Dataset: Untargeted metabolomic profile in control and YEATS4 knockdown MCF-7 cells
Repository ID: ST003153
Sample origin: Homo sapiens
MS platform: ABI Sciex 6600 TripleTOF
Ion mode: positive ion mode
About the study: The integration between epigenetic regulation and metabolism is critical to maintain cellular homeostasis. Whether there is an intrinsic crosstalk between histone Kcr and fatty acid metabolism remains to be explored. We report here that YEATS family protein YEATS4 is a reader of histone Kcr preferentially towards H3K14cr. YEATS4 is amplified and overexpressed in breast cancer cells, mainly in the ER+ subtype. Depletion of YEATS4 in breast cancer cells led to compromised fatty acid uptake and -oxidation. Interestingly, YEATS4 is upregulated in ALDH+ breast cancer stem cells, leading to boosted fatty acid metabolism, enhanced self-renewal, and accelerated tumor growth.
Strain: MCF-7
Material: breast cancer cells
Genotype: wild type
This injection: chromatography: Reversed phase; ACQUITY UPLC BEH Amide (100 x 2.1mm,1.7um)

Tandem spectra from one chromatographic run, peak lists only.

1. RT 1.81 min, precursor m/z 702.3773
{184.079, 100}
{561.509, 4}
{86.097, 2}
{125.002, 1}

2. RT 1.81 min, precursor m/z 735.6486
{184.079, 100}
{185.082, 32}
{186.083, 26}
{702.543, 5}
{187.087, 4}
{86.099, 3}
{125.005, 1}

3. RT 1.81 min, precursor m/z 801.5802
{735.595, 100}
{184.077, 54}
{801.569, 53}
{185.082, 10}
{771.568, 8}
{186.079, 7}
{783.599, 6}
{59.074, 2}
{60.079, 2}
{73.941, 2}
{118.889, 2}
{187.085, 2}
{216.848, 2}
{438.164, 2}
{535.365, 2}
{659.470, 2}
{660.531, 2}
{674.456, 2}
{719.371, 2}
{730.549, 2}
{757.578, 2}
{277.812, 1}
{284.009, 1}
{285.867, 1}
{287.239, 1}
{291.001, 1}
{296.308, 1}
{305.956, 1}

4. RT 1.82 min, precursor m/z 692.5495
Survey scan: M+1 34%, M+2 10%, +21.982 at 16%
{184.080, 100}
{692.552, 43}
{549.509, 1}
{690.523, 1}
{86.096, 1}

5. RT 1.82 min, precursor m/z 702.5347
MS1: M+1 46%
{184.080, 100}
{702.536, 40}
{692.552, 8}
{561.513, 4}
{86.099, 2}

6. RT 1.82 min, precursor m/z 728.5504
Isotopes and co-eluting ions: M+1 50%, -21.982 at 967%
{184.082, 100}
{728.557, 78}
{702.533, 14}
{86.098, 3}
{669.477, 3}
{545.471, 2}
{561.510, 1}
{587.544, 1}
{668.459, 1}
{146.986, 1}

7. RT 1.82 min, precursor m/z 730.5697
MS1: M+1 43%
{184.082, 100}
{730.573, 76}

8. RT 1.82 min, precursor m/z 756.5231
{184.082, 100}
{730.569, 99}

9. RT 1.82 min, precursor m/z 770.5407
{756.589, 100}
{184.078, 42}
{711.467, 9}
{86.098, 2}
{629.567, 2}
{162.963, 1}
{697.483, 1}

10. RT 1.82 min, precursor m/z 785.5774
{184.080, 100}
{185.086, 10}
{770.554, 5}
{711.456, 3}
{644.550, 2}
{728.542, 2}
{726.507, 2}
{86.100, 1}

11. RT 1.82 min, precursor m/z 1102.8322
{785.627, 100}
{1102.827, 46}
{184.082, 38}
{185.082, 10}
{180.039, 7}
{596.699, 7}
{637.977, 7}
{726.529, 7}
{733.577, 7}
{834.273, 7}
{1088.091, 7}
{173.003, 3}
{202.052, 3}
{266.205, 3}
{273.017, 3}
{303.173, 3}
{346.267, 3}
{349.856, 3}
{362.449, 3}
{393.291, 3}
{394.426, 3}
{436.005, 3}
{510.255, 3}
{515.781, 3}
{520.359, 3}
{525.111, 3}
{544.661, 3}
{566.650, 3}

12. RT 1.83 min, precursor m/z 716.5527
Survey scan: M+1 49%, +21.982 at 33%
{575.530, 100}
{184.082, 51}
{716.560, 30}

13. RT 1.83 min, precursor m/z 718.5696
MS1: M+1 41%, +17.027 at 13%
{184.080, 100}
{718.570, 77}

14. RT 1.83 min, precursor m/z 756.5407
{184.080, 100}
{718.570, 13}
{86.098, 1}

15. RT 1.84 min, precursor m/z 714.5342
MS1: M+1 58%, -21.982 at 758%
{573.508, 100}
{184.078, 29}
{549.506, 22}
{714.529, 21}
{690.526, 19}
{655.467, 7}
{306.288, 4}
{44.050, 2}
{337.288, 2}
{531.474, 2}
{548.501, 2}
{62.057, 1}
{67.054, 1}
{86.102, 1}
{93.064, 1}
{146.991, 1}
{175.145, 1}
{237.222, 1}
{263.240, 1}
{280.266, 1}
{311.264, 1}
{315.022, 1}
{319.272, 1}
{325.786, 1}
{332.076, 1}
{343.834, 1}
{379.758, 1}
{413.205, 1}

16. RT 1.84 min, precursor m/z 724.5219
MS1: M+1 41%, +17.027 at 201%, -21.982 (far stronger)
{573.505, 100}
{184.079, 55}
{714.540, 41}
{665.443, 35}
{86.099, 14}
{519.465, 14}
{583.507, 14}
{609.929, 14}
{60.064, 7}
{64.037, 7}
{73.031, 7}
{146.979, 7}
{168.836, 7}
{189.786, 7}
{306.288, 7}
{361.272, 7}
{403.789, 7}
{408.809, 7}
{422.986, 7}
{434.287, 7}
{450.246, 7}
{452.291, 7}
{476.322, 7}
{477.304, 7}
{497.815, 7}
{531.461, 7}
{541.454, 7}
{559.650, 7}

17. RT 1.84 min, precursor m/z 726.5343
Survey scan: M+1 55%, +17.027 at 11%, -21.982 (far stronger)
{726.540, 100}
{667.463, 21}
{184.079, 6}
{543.461, 5}
{146.986, 3}
{86.099, 2}
{521.468, 1}
{585.502, 1}
{724.523, 1}
{498.301, 1}
{665.395, 1}
{724.303, 1}

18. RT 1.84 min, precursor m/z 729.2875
{184.079, 100}
{726.537, 96}
{667.460, 18}
{185.082, 12}
{86.100, 7}
{543.451, 6}
{146.983, 5}
{670.495, 5}
{125.005, 4}
{521.475, 4}
{104.108, 3}
{476.337, 3}
{546.466, 3}
{588.546, 3}
{669.487, 3}
{695.506, 3}
{724.300, 3}
{727.526, 3}
{71.077, 1}
{184.858, 1}
{240.888, 1}
{249.315, 1}
{286.202, 1}
{447.219, 1}
{472.291, 1}
{478.247, 1}
{488.595, 1}
{494.334, 1}

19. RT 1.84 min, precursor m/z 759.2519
{184.079, 100}
{185.082, 8}
{86.098, 2}

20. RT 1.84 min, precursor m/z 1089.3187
{759.607, 100}
{184.079, 34}
{758.597, 5}
{1089.319, 4}
{185.084, 2}

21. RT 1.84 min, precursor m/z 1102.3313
{1102.326, 100}
{1089.328, 20}
{417.696, 13}
{605.848, 13}
{1089.820, 13}
{166.845, 7}
{183.171, 7}
{193.932, 7}
{247.766, 7}
{281.714, 7}
{294.061, 7}
{380.698, 7}
{392.090, 7}
{399.682, 7}
{413.171, 7}
{449.102, 7}
{462.773, 7}
{490.087, 7}
{526.216, 7}
{540.284, 7}
{560.132, 7}
{648.087, 7}
{658.269, 7}
{664.326, 7}
{682.774, 7}
{706.610, 7}
{719.527, 7}
{720.579, 7}

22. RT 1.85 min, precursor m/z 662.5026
{521.478, 100}
{184.079, 55}
{86.098, 3}
{166.076, 3}
{183.179, 3}
{187.945, 3}
{237.233, 3}
{280.287, 3}
{335.234, 3}
{524.650, 3}
{547.399, 3}
{163.207, 2}
{171.180, 2}
{173.849, 2}
{175.056, 2}
{178.180, 2}
{186.083, 2}
{189.244, 2}
{198.884, 2}
{205.895, 2}
{252.098, 2}
{261.226, 2}
{265.033, 2}
{283.311, 2}
{311.279, 2}
{350.272, 2}
{365.220, 2}
{443.352, 2}

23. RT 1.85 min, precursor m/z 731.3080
{184.079, 100}
{185.082, 9}
{86.098, 1}

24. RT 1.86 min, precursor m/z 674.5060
{184.079, 100}
{674.507, 29}
{533.481, 7}
{78.040, 3}
{100.931, 3}
{104.109, 3}
{189.018, 3}
{242.929, 3}
{398.020, 3}
{491.451, 3}
{553.350, 3}
{645.838, 3}
{647.839, 3}
{649.876, 3}
{484.153, 3}
{484.772, 3}
{485.115, 3}
{486.171, 3}
{486.860, 3}
{488.781, 3}
{490.274, 3}
{492.663, 3}
{494.084, 3}
{495.024, 3}
{495.525, 3}
{496.890, 3}
{501.197, 3}
{501.902, 3}

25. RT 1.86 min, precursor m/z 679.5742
{184.079, 100}
{185.082, 13}
{86.098, 1}

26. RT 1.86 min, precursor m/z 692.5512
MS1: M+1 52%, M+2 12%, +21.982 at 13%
{184.081, 100}
{692.551, 46}
{547.498, 7}
{86.100, 1}

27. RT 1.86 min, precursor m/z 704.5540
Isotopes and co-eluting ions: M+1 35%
{184.081, 100}
{704.552, 62}

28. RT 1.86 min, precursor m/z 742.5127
{704.556, 100}
{184.079, 77}
{742.514, 6}
{601.541, 3}
{683.442, 2}
{86.099, 1}

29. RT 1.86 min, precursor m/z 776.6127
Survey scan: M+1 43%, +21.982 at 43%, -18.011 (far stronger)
{776.608, 100}
{184.077, 72}
{758.608, 10}
{185.084, 4}
{635.526, 4}
{86.101, 3}
{186.079, 3}
{228.084, 3}
{408.933, 3}
{717.477, 3}
{183.881, 1}
{197.112, 1}
{208.148, 1}
{209.928, 1}
{213.794, 1}
{216.945, 1}
{229.021, 1}
{241.222, 1}
{255.151, 1}
{263.308, 1}
{274.121, 1}
{297.677, 1}
{307.036, 1}
{412.848, 1}
{447.477, 1}
{450.324, 1}
{455.177, 1}
{475.822, 1}

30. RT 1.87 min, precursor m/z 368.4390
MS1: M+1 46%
{368.442, 100}
{101.063, 7}
{223.185, 7}
{224.806, 7}
{225.009, 7}
{225.194, 7}
{226.772, 7}
{226.959, 7}
{227.857, 7}
{228.996, 7}
{229.194, 7}
{229.807, 7}
{42.915, 3}
{44.954, 3}
{50.953, 3}
{60.084, 3}
{102.001, 3}
{121.890, 3}
{129.125, 3}
{151.071, 3}
{157.957, 3}
{159.123, 3}
{173.995, 3}
{176.115, 3}
{180.221, 3}
{184.125, 3}
{186.121, 3}
{217.148, 3}
